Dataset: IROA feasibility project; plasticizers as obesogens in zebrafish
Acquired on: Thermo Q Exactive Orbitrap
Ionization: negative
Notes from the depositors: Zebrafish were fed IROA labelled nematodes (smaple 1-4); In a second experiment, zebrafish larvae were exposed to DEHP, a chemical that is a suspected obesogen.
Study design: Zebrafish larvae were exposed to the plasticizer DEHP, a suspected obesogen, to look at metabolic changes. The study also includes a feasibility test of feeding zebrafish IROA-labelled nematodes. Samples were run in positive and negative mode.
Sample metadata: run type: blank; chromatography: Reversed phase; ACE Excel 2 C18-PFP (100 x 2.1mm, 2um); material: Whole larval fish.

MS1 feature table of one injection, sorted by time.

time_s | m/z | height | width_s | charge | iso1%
40 | 751.509 | 1.7e5 | 1 | 1 | 75
40 | 136.872 | 1.6e5 | 1 | - | -
40 | 134.875 | 1.6e5 | 1 | - | -
40 | 642.599 | 1.6e5 | 1 | - | -
40 | 669.581 | 1.5e5 | 1 | - | -
40 | 468.726 | 1.4e5 | 1 | - | -
40 | 526.683 | 1.3e5 | 1 | - | -
40 | 872.433 | 1.3e5 | 1 | - | -
40 | 284.820 | 1.1e5 | 1 | - | -
40 | 926.384 | 1.1e5 | 1 | - | -
40 | 164.927 | 1.1e5 | 2 | - | -
40 | 930.395 | 1.0e5 | 1 | - | -
41 | 779.486 | 1.8e5 | 1 | - | -
41 | 661.573 | 1.8e5 | 1 | - | -
41 | 693.550 | 1.7e5 | 2 | - | -
41 | 809.458 | 1.4e5 | 1 | - | -
41 | 477.670 | 8.6e4 | 2 | - | -
41 | 842.456 | 8.3e4 | 1 | - | -
41 | 606.611 | 1.6e5 | 1 | - | -
41 | 541.641 | 1.5e5 | 1 | - | -
41 | 722.527 | 1.3e5 | 2 | - | -
41 | 777.477 | 1.2e5 | 1 | - | -
41 | 542.637 | 1.1e5 | 1 | - | -
41 | 925.382 | 9.6e4 | 1 | - | -
41 | 863.411 | 9.3e4 | 1 | - | -
41 | 567.603 | 1.8e5 | 2 | - | -
41 | 924.367 | 1.6e5 | 2 | - | -
41 | 921.364 | 1.6e5 | 1 | - | -
41 | 718.510 | 1.6e5 | 1 | - | -
41 | 778.483 | 1.5e5 | 1 | - | -
41 | 775.467 | 1.5e5 | 1 | - | -
41 | 692.535 | 1.5e5 | 2 | - | -
41 | 870.432 | 1.4e5 | 1 | - | -
41 | 776.470 | 1.4e5 | 1 | - | -
41 | 535.626 | 1.3e5 | 2 | - | -
41 | 859.395 | 1.3e5 | 1 | - | -
41 | 836.436 | 1.2e5 | 1 | - | -
41 | 478.668 | 1.0e5 | 1 | - | -
41 | 982.323 | 9.0e4 | 1 | - | -
41 | 483.683 | 4.9e4 | 1 | - | -
41 | 833.427 | 1.9e5 | 2 | 1 | 73
41 | 917.346 | 1.9e5 | 2 | - | -
41 | 505.652 | 1.8e5 | 1 | - | -
41 | 513.660 | 1.6e5 | 2 | - | -
41 | 887.372 | 1.4e5 | 1 | 1 | 83
41 | 980.325 | 1.3e5 | 1 | - | -
41 | 530.611 | 1.1e5 | 2 | - | -
41 | 716.517 | 1.9e5 | 2 | - | -
41 | 576.611 | 1.7e5 | 2 | - | -
41 | 832.424 | 1.7e5 | 2 | - | -
41 | 537.623 | 1.3e5 | 2 | 1 | 37
41 | 810.442 | 1.2e5 | 1 | - | -
41 | 919.351 | 1.2e5 | 2 | - | -
41 | 476.672 | 5.0e4 | 1 | - | -
41 | 860.402 | 1.8e5 | 1 | - | -
41 | 509.643 | 1.7e5 | 1 | - | -
41 | 536.625 | 1.4e5 | 2 | - | -
41 | 978.320 | 1.3e5 | 1 | - | -
41 | 342.779 | 1.1e5 | 2 | - | -
41 | 540.640 | 1.1e5 | 1 | - | -
42 | 920.358 | 1.9e5 | 2 | - | -
42 | 911.001 | 1.3e5 | 2 | - | -
42 | 221.070 | 1.5e5 | 4 | - | -
42 | 967.298 | 1.3e5 | 1 | - | -
42 | 216.833 | 1.1e5 | 3 | - | -
42 | 531.610 | 1.6e5 | 2 | - | -
42 | 392.707 | 1.5e5 | 2 | - | -
42 | 893.015 | 1.2e5 | 2 | - | -
42 | 878.366 | 1.0e5 | 1 | - | -
42 | 964.309 | 8.9e4 | 2 | - | -
42 | 941.312 | 1.9e5 | 1 | - | -
42 | 848.390 | 1.7e5 | 2 | - | -
42 | 532.610 | 1.7e5 | 1 | - | -
42 | 533.607 | 1.7e5 | 1 | - | -
42 | 644.533 | 1.6e5 | 1 | - | -
42 | 912.999 | 1.6e5 | 1 | 3 | 255
42 | 475.651 | 1.5e5 | 1 | - | -
42 | 471.656 | 1.4e5 | 1 | - | -
42 | 911.666 | 1.3e5 | 2 | - | -
42 | 83.975 | 4.1e4 | 3 | - | -
42 | 473.652 | 1.9e5 | 2 | - | -
42 | 472.655 | 1.8e5 | 1 | - | -
42 | 942.312 | 1.8e5 | 1 | - | -
42 | 474.651 | 1.6e5 | 1 | - | -
42 | 334.748 | 1.2e5 | 3 | - | -
42 | 529.615 | 1.0e5 | 1 | - | -
42 | 276.789 | 4.5e4 | 1 | - | -
43 | 938.319 | 1.4e5 | 1 | - | -
43 | 626.541 | 1.2e5 | 1 | - | -
43 | 460.719 | 4.0e4 | 1 | - | -
43 | 344.801 | 7.6e4 | 1 | - | -
43 | 342.803 | 5.9e4 | 1 | - | -
43 | 400.762 | 2.8e4 | 1 | - | -
43 | 402.760 | 5.0e4 | 1 | - | -
43 | 191.986 | 3.8e4 | 1 | - | -
43 | 172.844 | 1.9e5 | 1 | - | -
43 | 189.989 | 8.5e4 | 2 | - | -
43 | 167.854 | 4.1e4 | 1 | - | -
43 | 184.845 | 3.7e4 | 1 | - | -
43 | 228.861 | 3.2e4 | 1 | - | -
